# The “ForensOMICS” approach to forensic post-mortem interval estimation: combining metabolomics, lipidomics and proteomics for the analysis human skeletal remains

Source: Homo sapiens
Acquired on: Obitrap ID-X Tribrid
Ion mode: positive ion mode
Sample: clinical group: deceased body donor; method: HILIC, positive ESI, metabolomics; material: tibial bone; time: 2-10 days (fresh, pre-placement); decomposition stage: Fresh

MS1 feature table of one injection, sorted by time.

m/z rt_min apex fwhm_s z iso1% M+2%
690.9944 4.36 7.2e4 4 - - -
489.1020 4.36 7.1e4 4 - - -
343.0311 4.37 2.7e5 5 - - -
280.0591 4.37 7.4e4 4 - - -
278.0611 4.38 1.3e5 5 - - -
281.0670 4.38 1.1e5 6 - - -
762.5308 4.38 6.1e4 7 - - -
463.0784 4.38 6.0e4 4 - - -
279.0689 4.39 2.5e5 5 - - -
285.1547 4.39 8.1e4 6 - - -
307.1367 4.39 1.1e5 6 - - -
173.4595 4.40 1.3e5 3 - - -
267.0036 4.41 3.5e5 8 - - -
221.0161 4.41 2.2e5 7 - - -
371.1920 4.41 2.2e5 7 - - -
223.0142 4.41 1.1e5 8 - - -
636.4440 4.41 8.3e4 4 - - -
393.1740 4.41 7.0e4 7 - - -
192.1587 4.41 6.7e4 5 - - -
533.0244 4.41 6.7e4 4 - - -
612.7588 4.41 6.6e4 6 - - -
482.0194 4.42 3.7e5 7 1 16 55
438.2969 4.42 3.4e5 6 1 21 -
469.0241 4.42 2.2e5 6 1 18 51
239.0328 4.42 1.9e5 7 - - -
578.0770 4.42 1.6e5 57 - - -
269.0015 4.42 1.6e5 8 - - -
405.0627 4.42 1.5e5 7 - - -
920.6847 4.42 1.1e5 7 - - -
433.0938 4.42 1.1e5 5 - - -
797.9963 4.42 1.0e5 3 - - -
407.0605 4.42 8.8e4 3 - - -
841.5207 4.42 7.8e4 7 - - -
300.0366 4.42 7.1e4 8 - - -
625.7267 4.42 7.0e4 12 - - -
489.1561 4.42 6.7e4 4 - - -
207.9957 4.42 6.7e4 7 - - -
422.0518 4.42 6.6e4 9 - - -
435.0915 4.42 6.3e4 3 - - -
200.1023 4.43 2.0e5 7 - - -
183.0758 4.43 1.6e5 8 - - -
128.0814 4.43 9.1e4 6 - - -
286.1752 4.44 1.1e5 6 - - -
456.2444 4.44 7.5e4 10 - - -
167.1173 4.44 7.2e4 7 - - -
192.0761 4.47 1.8e5 7 - - -
250.1906 4.47 7.4e4 6 - - -
316.1968 4.48 9.1e4 8 - - -
109.0756 4.48 6.8e4 7 - - -
293.1211 4.50 3.6e5 8 1 13 -
254.1126 4.50 3.4e5 7 - - -
271.1391 4.50 2.3e5 7 1 15 -
482.3594 4.50 1.1e5 8 - - -
342.2126 4.50 1.1e5 5 - - -
197.0914 4.50 1.0e5 7 - - -
110.0596 4.50 5.9e4 7 - - -
329.1808 4.53 1.0e5 9 - - -
813.5702 4.54 3.7e5 16 2 85 -
704.5087 4.54 3.7e5 24 - - -
660.4827 4.54 3.6e5 49 - - -
756.0302 4.54 3.5e5 5 - - -
726.5217 4.54 3.4e5 25 - - -
778.0433 4.54 2.7e5 3 - - -
572.4302 4.54 2.3e5 17 - - -
948.7164 4.54 2.3e5 16 - - -
577.7421 4.54 2.2e5 7 - - -
173.4602 4.54 2.1e5 3 - - -
753.4689 4.54 2.0e5 3 1 40 -
533.7160 4.54 1.8e5 6 - - -
194.1168 4.54 1.6e5 3 - - -
181.1441 4.54 1.5e5 6 - - -
567.3601 4.54 1.5e5 4 - - -
528.4045 4.54 1.4e5 13 - - -
438.3780 4.54 1.3e5 27 - - -
351.1631 4.54 1.3e5 5 - - -
539.0477 4.54 1.3e5 6 - - -
523.3340 4.54 1.3e5 15 3 82 -
506.3909 4.54 1.2e5 6 - - -
727.0229 4.54 1.2e5 10 - - -
329.1921 4.54 1.1e5 8 - - -
423.2743 4.54 1.0e5 19 2 39 -
182.0893 4.54 9.4e4 6 - - -
863.5331 4.54 9.2e4 6 1 62 -
599.8797 4.54 9.2e4 16 - - -
685.5629 4.54 8.7e4 4 - - -
688.4328 4.54 8.5e4 6 - - -
143.0810 4.54 8.3e4 6 - - -
773.6155 4.54 7.8e4 18 - - -
666.1292 4.54 7.5e4 9 - - -
114.1021 4.54 7.1e4 5 - - -
249.1224 4.54 6.6e4 7 - - -
965.7149 4.54 6.5e4 10 - - -
646.9683 4.54 6.5e4 47 - - -
885.5473 4.54 5.9e4 3 - - -
716.4347 4.54 5.8e4 9 - - -
436.3984 4.54 5.8e4 7 - - -
201.1590 4.55 1.1e5 5 - - -
579.9263 4.56 3.6e5 41 1 16 -
195.1597 4.56 3.3e5 6 1 12 -
548.7259 4.56 2.5e5 7 - - -
835.5835 4.56 2.5e5 40 1 57 -
879.6092 4.56 2.3e5 3 - - -
646.4668 4.56 2.0e5 18 - - -
775.4819 4.56 1.7e5 7 - - -
721.5044 4.56 1.6e5 9 1 48 -
822.0694 4.56 1.3e5 9 - - -
819.5081 4.56 1.2e5 3 - - -
621.7682 4.56 1.2e5 13 - - -
902.1236 4.56 1.2e5 10 - - -
636.7783 4.56 1.1e5 3 - - -
511.3256 4.56 1.0e5 9 2 58 -
993.7452 4.56 1.0e5 4 - - -
389.2569 4.56 1.0e5 7 - - -
866.0949 4.56 8.5e4 6 - - -
480.4247 4.56 7.6e4 17 - - -
539.7166 4.56 7.4e4 11 - - -
708.5095 4.56 7.1e4 6 - - -
464.6324 4.56 7.0e4 4 - - -
887.6070 4.56 6.9e4 16 - - -
612.4239 4.56 6.3e4 7 - - -
784.4873 4.56 6.2e4 6 - - -
945.6482 4.56 6.2e4 8 - - -
968.1633 4.56 5.8e4 5 - - -
400.2183 4.56 7.4e4 12 - - -
312.1542 4.56 7.0e4 7 - - -
508.9929 4.58 5.8e4 9 - - -
397.2073 4.59 1.1e5 14 - - -
734.0175 4.60 4.0e5 9 - - -
173.4603 4.60 3.8e5 3 - - -
687.4302 4.60 2.8e5 6 - - -
537.6747 4.60 2.3e5 2 - - -
563.4012 4.60 2.2e5 7 - - -
581.7005 4.60 1.9e5 3 - - -
144.1125 4.60 1.8e5 5 - - -
244.1282 4.60 1.5e5 5 - - -
478.9735 4.60 1.5e5 5 3 73 -
422.2004 4.60 1.4e5 10 - - -
596.3759 4.60 1.2e5 4 - - -
567.0254 4.60 1.2e5 39 - - -
626.0610 4.60 1.2e5 3 - - -
266.1103 4.60 1.1e5 13 - - -
800.5576 4.60 1.1e5 3 - - -
555.8532 4.60 9.8e4 3 - - -
602.9416 4.60 9.7e4 4 - - -
865.5917 4.60 9.7e4 2 1 44 -
360.1393 4.60 9.6e4 6 - - -
539.3821 4.60 9.6e4 10 - - -
514.3888 4.60 9.2e4 5 - - -
607.7621 4.60 9.1e4 2 - - -
611.3857 4.60 8.9e4 6 - - -
651.1193 4.60 8.6e4 12 - - -
126.0656 4.60 8.5e4 6 - - -
468.3883 4.60 8.0e4 25 - - -
665.7946 4.60 7.4e4 5 - - -
745.5842 4.60 7.3e4 6 - - -
582.3700 4.60 7.3e4 2 - - -
155.1172 4.60 6.6e4 4 - - -
910.1222 4.60 6.2e4 11 - - -
384.2951 4.62 6.2e4 49 - - -
158.1170 4.65 9.4e4 6 - - -
178.1081 4.65 6.3e4 5 - - -
592.7520 4.66 2.1e5 2 - - -
582.0355 4.66 1.2e5 10 - - -
379.1607 4.66 1.1e5 20 1 30 -
365.1427 4.66 1.0e5 6 - - -
282.1072 4.66 9.0e4 6 - - -
456.1846 4.66 8.9e4 5 - - -
285.1548 4.66 8.3e4 6 - - -
419.1894 4.66 8.1e4 5 - - -
273.1911 4.66 7.5e4 5 - - -
454.2920 4.66 6.4e4 7 - - -
378.1744 4.68 6.0e4 6 - - -
206.0393 4.69 1.0e5 8 - - -
216.0971 4.69 9.9e4 6 - - -
199.0706 4.69 7.5e4 6 - - -
339.1655 4.70 1.1e5 21 - - -
363.1648 4.71 1.1e5 8 - - -
170.0918 4.72 8.0e4 10 - - -
201.1339 4.73 1.0e5 12 - - -
309.0949 4.73 6.0e4 5 - - -
492.2443 4.74 2.9e5 6 1 29 -
271.1392 4.74 1.6e5 8 - - -
183.0758 4.74 1.4e5 6 - - -
216.0872 4.74 1.2e5 5 - - -
270.1440 4.74 1.1e5 11 - - -
329.1922 4.74 1.1e5 5 - - -
226.1179 4.74 1.1e5 7 - - -
577.8669 4.74 9.5e4 4 - - -
371.1921 4.74 9.0e4 9 - - -
173.4606 4.75 1.4e5 2 - - -
136.0638 4.77 1.7e5 4 - - -
406.1941 4.77 1.7e5 5 - - -
136.0796 4.77 6.0e4 9 - - -
126.0545 4.79 3.3e5 5 - - -
152.0700 4.80 7.8e4 6 - - -
166.0717 4.81 2.6e5 6 - - -
311.1704 4.82 1.6e5 5 - - -
192.1125 4.82 1.3e5 6 - - -
158.0432 4.82 1.2e5 5 - - -
568.7332 4.82 1.2e5 4 - - -
